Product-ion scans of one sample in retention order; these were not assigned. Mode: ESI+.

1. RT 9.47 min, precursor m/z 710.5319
115.111 5
117.089 3
157.120 3
173.153 7
231.198 4
233.172 4
365.134 6
366.140 8
685.528 3
699.532 3
706.975 10
707.485 9
707.546 100
707.980 8
708.051 66
708.478 3
708.551 52
710.526 36

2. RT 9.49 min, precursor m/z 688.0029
115.111 31
117.090 24
173.153 85
174.153 11
175.132 16
231.194 54
233.173 24
269.718 38
272.196 15
298.738 24
299.243 15
301.218 11
327.762 23
330.238 11
685.019 92
685.518 100
686.019 54
687.999 39

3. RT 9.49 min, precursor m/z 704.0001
115.111 17
117.090 12
173.154 26
175.136 8
289.237 7
294.923 5
365.134 11
366.125 5
503.295 6
562.329 5
695.983 6
699.021 14
699.483 6
699.987 29
700.494 19
700.992 19
701.187 8
703.996 100

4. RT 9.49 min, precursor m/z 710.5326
115.110 5
117.091 2
173.153 9
231.192 3
365.136 10
369.941 2
699.038 3
699.534 5
706.465 5
706.479 4
706.976 12
707.484 6
707.550 100
707.982 5
708.050 87
708.438 2
708.550 37
710.527 34

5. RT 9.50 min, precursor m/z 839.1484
115.110 16
117.090 17
157.100 12
159.136 15
165.920 11
173.150 12
175.132 11
197.118 10
231.154 11
231.197 11
438.288 11
562.400 13
699.444 11
835.650 20
837.079 12
837.478 11
837.609 16
839.139 100

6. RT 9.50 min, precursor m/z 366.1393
139.074 8
243.095 13
249.109 8
252.131 8
284.987 10
366.137 100

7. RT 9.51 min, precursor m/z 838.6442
108.091 15
115.077 12
115.114 13
117.090 17
159.134 11
173.153 30
174.153 17
231.196 22
233.171 14
299.178 12
407.293 17
525.344 13
554.370 14
698.490 28
698.990 19
832.431 14
835.123 12
838.634 100

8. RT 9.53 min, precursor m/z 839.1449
115.109 13
117.092 15
173.157 23
175.134 11
231.189 20
356.268 9
519.423 10
698.478 12
698.989 12
699.483 12
749.449 11
779.317 10
830.622 9
831.135 19
835.582 9
836.944 9
837.143 10
839.137 100

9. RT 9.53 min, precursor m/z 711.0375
115.111 8
117.090 3
173.153 10
174.155 5
175.133 4
231.198 6
365.134 15
366.137 7
685.008 5
699.544 3
706.973 9
707.546 81
707.668 4
708.048 100
708.549 55
709.050 15
709.430 3
711.030 26

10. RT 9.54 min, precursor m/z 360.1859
105.032 43
106.037 4
107.966 28
117.071 6
125.024 7
163.075 100
164.077 14
190.906 5
191.077 7
192.944 7
217.051 9
221.115 7
249.185 6
277.161 7
307.193 8

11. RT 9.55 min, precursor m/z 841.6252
117.088 7
145.122 5
173.150 19
175.132 13
227.199 6
231.195 7
233.173 9
234.175 9
327.752 5
777.116 5
802.611 6
830.127 6
838.276 8
838.635 67
838.748 5
839.140 100
839.642 51
841.616 65

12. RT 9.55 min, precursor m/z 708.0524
115.111 6
117.089 4
173.152 18
365.135 15
366.134 5
699.043 4
699.550 4
700.036 5
703.996 13
704.498 16
704.608 6
705.002 18
705.493 14
705.606 5
705.849 4
706.163 4
706.474 24
708.050 100

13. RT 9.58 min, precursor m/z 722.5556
173.154 16
175.136 10
231.192 18
233.174 13
330.241 16
337.101 9
381.097 8
531.908 7
705.154 7
714.033 10
715.038 9
716.279 8
719.562 12
719.817 8
719.881 21
720.209 16
720.542 14
722.550 100

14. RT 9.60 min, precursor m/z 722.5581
115.112 9
117.090 10
173.152 11
175.131 7
231.193 5
233.171 5
234.176 4
289.241 5
714.037 4
714.539 6
716.516 7
719.874 8
720.014 5
720.216 10
720.270 6
720.546 14
720.895 7
722.549 100

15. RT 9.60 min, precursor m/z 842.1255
115.109 20
116.112 6
117.090 8
173.152 29
175.133 5
231.193 10
232.196 6
233.172 18
289.233 9
298.740 5
347.277 6
387.265 5
427.304 7
838.635 66
839.134 100
839.285 5
839.637 89
840.137 24

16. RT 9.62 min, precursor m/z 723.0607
115.111 10
117.092 5
173.152 10
175.130 4
231.195 4
233.171 9
369.263 3
714.045 6
714.546 3
715.555 3
716.524 4
719.880 4
720.212 6
720.552 4
721.225 3
721.316 8
721.533 10
723.055 100

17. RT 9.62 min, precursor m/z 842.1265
115.111 12
117.088 12
157.123 4
173.152 25
175.132 3
176.138 4
185.133 6
231.194 10
233.174 8
289.238 4
299.237 4
429.282 6
445.313 3
838.634 75
839.137 100
839.641 75
840.142 25
842.116 30

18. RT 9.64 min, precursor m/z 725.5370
115.111 8
117.090 6
173.152 14
174.153 3
175.132 6
231.194 5
233.176 4
291.215 4
714.037 6
714.544 10
715.038 3
721.538 3
721.862 3
722.427 2
722.551 100
723.053 86
723.556 65
725.532 52

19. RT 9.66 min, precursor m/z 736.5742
115.114 5
157.127 5
173.016 5
184.892 7
311.196 6
373.106 7
521.410 5
728.062 5
729.063 6
732.850 5
733.011 13
733.520 27
733.643 7
734.016 15
734.330 5
734.518 14
735.033 6
736.570 100

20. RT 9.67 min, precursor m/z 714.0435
115.111 19
117.089 24
173.153 41
174.156 10
175.132 13
231.194 38
233.173 19
269.723 15
272.197 10
289.233 19
298.736 15
327.757 19
356.780 9
357.288 9
386.298 9
405.327 10
443.845 9
714.035 100

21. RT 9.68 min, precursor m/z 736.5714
115.111 9
117.091 8
171.141 6
173.153 11
175.131 11
482.371 7
497.334 6
504.306 7
566.879 6
583.385 6
728.057 10
732.867 6
733.024 12
733.514 16
734.020 14
734.518 16
735.054 10
736.564 100

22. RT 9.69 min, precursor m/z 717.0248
115.110 31
117.090 15
173.152 62
174.154 22
175.132 17
231.193 38
233.174 17
269.718 27
270.221 17
272.192 35
289.239 15
291.210 11
299.242 14
385.806 17
714.039 85
714.542 100
715.043 36
717.021 37

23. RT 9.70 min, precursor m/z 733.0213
115.109 27
117.092 8
173.154 22
227.212 9
309.270 12
311.933 8
341.267 9
610.081 9
626.672 9
714.553 9
728.512 12
728.569 13
729.010 22
729.508 24
730.003 10
730.536 9
731.160 10
733.018 100

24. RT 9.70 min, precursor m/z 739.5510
115.110 9
117.089 8
118.091 6
173.153 8
233.172 5
473.130 4
714.039 8
731.768 5
732.258 4
735.491 6
735.894 5
735.991 9
736.500 10
736.568 100
736.996 9
737.070 98
737.570 43
739.547 50

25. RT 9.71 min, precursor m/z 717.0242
115.110 31
117.090 22
159.137 16
173.153 68
174.154 10
175.134 11
231.193 30
233.174 27
269.717 35
270.220 14
289.236 12
298.742 22
299.242 10
328.259 9
714.039 100
714.541 75
715.040 33
717.020 22

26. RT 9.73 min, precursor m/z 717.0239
115.110 45
117.091 19
173.152 66
175.132 10
231.194 50
233.174 25
269.718 29
270.220 13
289.234 14
291.214 12
298.737 17
327.760 28
347.275 15
359.259 11
714.038 85
714.542 100
715.041 52
717.013 23

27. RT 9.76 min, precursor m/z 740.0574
115.111 19
117.089 7
173.153 8
192.953 5
196.140 5
231.193 7
255.237 5
289.245 9
573.846 5
717.516 5
735.994 7
736.486 11
736.569 72
737.000 6
737.070 100
737.498 6
737.570 62
738.068 18

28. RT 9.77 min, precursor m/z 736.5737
115.111 7
117.093 7
173.153 13
174.156 4
227.214 4
252.156 3
281.173 4
319.261 5
469.698 3
695.249 3
728.064 5
731.268 4
733.016 11
733.517 21
734.012 18
734.513 18
735.025 5
736.569 100

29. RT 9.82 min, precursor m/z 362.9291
105.032 55
106.038 45
107.966 34
129.992 43
151.088 40
158.961 89
163.073 96
164.080 55
184.884 40
211.068 45
226.954 100
228.938 40

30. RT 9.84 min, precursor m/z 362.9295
105.033 64
106.037 57
151.103 36
154.055 38
158.962 87
163.076 100
164.079 38
165.083 33
226.955 25
228.959 33
297.064 33
301.215 36

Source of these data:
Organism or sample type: Homo sapiens
MS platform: maXis
Preparation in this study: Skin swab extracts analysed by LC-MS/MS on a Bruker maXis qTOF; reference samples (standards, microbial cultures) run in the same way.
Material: skin swab
Project: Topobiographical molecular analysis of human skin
